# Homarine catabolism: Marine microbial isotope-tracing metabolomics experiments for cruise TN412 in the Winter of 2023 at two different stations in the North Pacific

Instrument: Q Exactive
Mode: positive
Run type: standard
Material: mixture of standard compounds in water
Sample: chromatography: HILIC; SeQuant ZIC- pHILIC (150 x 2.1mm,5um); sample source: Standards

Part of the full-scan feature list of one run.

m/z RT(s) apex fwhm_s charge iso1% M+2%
290.049 467 2.2e5 44 - - -
118.087 470 1.9e6 88 - - -
83.061 470 1.2e6 10 - - -
102.128 471 7.1e5 11 1 10 -
100.937 472 2.0e5 10 - - -
113.110 472 1.7e5 156 - - -
163.981 473 2.0e5 14 - - -
119.992 475 2.7e5 15 - - -
179.005 476 1.3e8 14 1 5 -
352.197 477 2.0e5 24 - - -
324.165 477 1.9e5 12 - - -
102.128 478 6.9e5 11 - - -
95.061 479 2.0e5 165 - - -
338.145 480 1.6e5 15 - - -
94.046 482 3.4e5 89 - - -
146.980 482 1.7e5 345 - - -
204.123 483 8.5e7 17 - - -
62.061 483 5.3e5 40 - - -
85.029 485 8.5e5 19 1 5 -
205.126 486 8.4e6 17 1 7 1
102.128 486 3.3e5 7 - - -
132.102 487 7.9e6 13 1 7 -
234.077 487 9.5e5 136 - - -
250.051 487 4.7e5 20 - - -
382.083 487 3.5e5 12 - - -
172.116 487 2.2e5 156 - - -
86.097 488 3.3e6 13 1 5 -
236.125 490 1.6e5 12 - - -
114.092 491 3.9e5 215 - - -
144.982 491 3.3e5 556 - - -
112.062 492 1.8e5 11 - - -
171.113 495 2.4e6 227 - - -
141.051 495 3.6e5 41 - - -
98.072 495 1.9e5 135 - - -
86.061 496 3.3e5 89 - - -
307.044 499 7.0e5 20 1 13 -
104.053 499 6.8e5 12 1 5 5
150.058 500 1.2e7 12 1 5 5
133.032 500 2.7e6 12 1 6 4
291.070 500 2.0e6 19 1 12 -
194.085 500 5.2e5 116 - - -
400.039 500 2.8e5 12 - - -
190.108 501 6.5e5 151 - - -
559.151 501 3.6e5 14 1 23 -
61.040 502 3.3e5 68 - - -
137.046 503 2.4e7 15 1 5 -
212.095 503 2.0e7 196 1 7 -
269.088 503 5.7e6 14 1 11 -
118.065 503 1.5e6 19 - - -
130.050 503 7.7e5 13 - - -
138.043 503 3.8e5 14 - - -
372.152 503 3.7e5 13 - - -
141.001 503 3.1e5 57 - - -
74.097 506 1.1e6 315 - - -
314.146 506 4.6e5 15 - - -
114.092 508 4.0e5 189 1 7 -
209.077 508 3.9e5 11 - - -
168.051 509 3.9e5 12 - - -
87.045 510 1.6e5 17 - - -
308.134 513 2.5e5 25 1 13 -
92.037 514 7.0e5 15 - - -
83.061 514 6.6e5 5 - - -
138.055 517 1.4e7 13 1 7 -
118.065 519 1.2e6 7 - - -
83.061 521 6.3e5 10 - - -
92.037 523 7.2e5 26 - - -
148.061 527 5.0e5 20 - - -
106.050 528 1.9e5 21 - - -
266.124 531 2.7e6 14 1 10 2
234.097 531 3.4e5 14 1 11 -
312.041 533 1.6e5 89 - - -
86.061 535 2.9e5 85 - - -
125.038 536 6.4e5 53 - - -
124.041 536 5.8e5 14 - - -
399.109 539 1.6e5 15 - - -
105.068 541 1.9e5 10 - - -
354.051 542 6.1e5 15 - - -
104.071 543 5.2e7 10 1 0 -
105.074 543 2.3e6 10 1 2 -
275.091 546 2.8e5 48 - - -
121.032 549 9.1e7 11 1 4 5
122.032 549 7.7e5 10 - - -
125.038 550 8.3e5 28 - - -
94.046 550 5.4e5 67 - - -
179.085 550 2.3e5 8 - - -
434.089 551 1.6e5 9 - - -
139.050 552 1.2e8 12 1 7 -
121.040 552 5.5e6 11 1 6 -
140.047 552 9.0e5 10 - - -
389.031 552 6.2e5 11 - - -
180.077 552 1.7e5 5 - - -
93.045 553 2.1e6 6 - - -
95.061 553 9.6e5 12 1 7 -
218.150 553 3.4e5 11 - - -
160.097 553 1.3e8 13 1 7 1
83.061 554 8.2e5 82 - - -
161.094 554 5.9e5 12 - - -
160.624 554 1.7e5 9 - - -
88.076 555 4.8e5 133 - - -
92.037 556 7.4e5 37 1 8 -
118.087 557 7.6e6 13 1 5 -
368.067 557 2.3e5 9 - - -
72.081 558 2.3e6 11 1 5 -
222.109 558 2.3e5 10 - - -
234.077 559 6.4e5 12 - - -
250.051 559 3.0e5 10 - - -
148.097 560 5.1e6 11 1 6 -
341.174 560 2.9e5 6 - - -
130.086 561 4.0e7 10 1 7 -
84.081 561 7.5e6 10 1 6 -
380.067 561 8.6e5 11 1 10 -
425.125 561 2.1e5 11 - - -
438.120 561 1.7e5 9 - - -
158.118 562 4.1e5 17 - - -
234.109 562 2.2e5 13 - - -
118.065 564 1.3e6 32 - - -
144.102 565 1.8e5 14 - - -
146.081 571 2.0e5 11 - - -
336.165 577 5.2e5 16 1 16 -
189.076 578 3.6e5 14 1 12 -
87.045 579 1.2e6 15 1 4 -
206.103 579 1.1e6 16 - - -
308.134 579 5.2e5 15 1 14 -
85.029 580 8.1e5 15 1 5 -
131.070 580 6.3e5 15 1 8 -
280.176 580 5.9e5 15 1 16 -
411.109 582 2.2e5 10 - - -
105.055 582 2.0e5 14 - - -
252.144 582 1.7e5 14 - - -
70.066 583 3.8e6 11 1 5 -
116.071 584 3.5e7 11 1 6 -
424.104 584 1.9e5 11 - - -
220.093 584 1.7e5 11 - - -
366.051 585 9.9e5 11 - - -
207.105 585 7.7e5 17 1 10 4
92.037 586 6.4e5 14 - - -
88.076 597 3.9e5 141 - - -
143.118 598 1.6e5 10 - - -
189.123 599 3.2e7 10 1 9 1
84.081 599 3.1e6 11 1 6 -
211.105 599 3.1e5 9 - - -
252.119 599 2.0e5 13 - - -
182.081 600 4.2e6 12 1 10 -
136.076 600 1.3e6 11 1 2 -
126.092 600 1.2e6 10 - - -
165.055 600 8.9e5 12 1 12 -
123.044 600 5.1e5 11 1 9 -
91.055 600 4.4e5 9 1 9 -
119.049 600 3.8e5 10 1 9 -
95.050 600 2.6e5 8 - - -
190.121 600 2.1e5 11 - - -
286.104 600 1.9e5 11 1 24 -
147.044 601 2.6e5 12 1 11 -
232.118 608 3.1e6 10 1 10 1
94.046 619 6.6e5 58 - - -
62.061 619 5.6e5 53 - - -
162.113 620 4.9e7 11 1 7 1
124.043 620 1.0e6 4 - - -
309.041 620 3.3e5 209 - - -
163.110 620 1.8e5 11 - - -
367.094 621 6.6e5 167 1 7 -
102.092 621 3.3e5 18 - - -
141.001 621 2.6e5 91 - - -
140.004 622 2.4e5 13 - - -
262.129 623 7.3e7 20 1 12 1
122.007 625 1.9e5 228 - - -
83.061 626 1.2e6 85 1 5 -
92.037 626 5.8e5 173 - - -
146.118 628 4.7e7 11 1 7 -
147.115 629 1.7e5 10 - - -
144.102 630 3.6e6 11 1 8 -
87.045 632 2.3e6 11 1 6 -
149.027 632 7.9e5 11 - - -
238.129 632 5.2e5 13 1 9 -
221.102 632 1.8e5 10 - - -
166.053 633 6.4e6 11 1 5 4
206.102 633 1.5e6 12 1 9 -
85.029 633 8.9e5 12 - - -
266.160 633 6.8e5 12 1 12 -
134.081 633 6.1e5 11 - - -
105.055 633 6.1e5 11 - - -
189.076 633 5.2e5 12 1 10 -
243.084 633 3.6e5 10 - - -
117.055 633 3.3e5 11 - - -
229.049 633 2.1e5 11 - - -
122.081 633 2.0e5 11 - - -
103.039 633 1.7e5 11 - - -
74.097 635 9.4e5 73 - - -
62.061 640 4.9e5 22 - - -
97.992 640 3.0e5 75 - - -
136.062 640 2.8e5 14 - - -
596.217 640 2.0e5 10 1 25 14
385.129 640 7.7e6 14 1 16 4
407.098 641 1.9e5 15 1 32 24
229.105 642 1.7e5 9 - - -
211.094 645 4.6e5 10 - - -
100.025 651 4.5e5 96 - - -
98.061 658 4.3e6 9 1 5 -
162.076 659 3.8e7 10 1 6 1
144.066 659 3.9e6 10 1 7 -
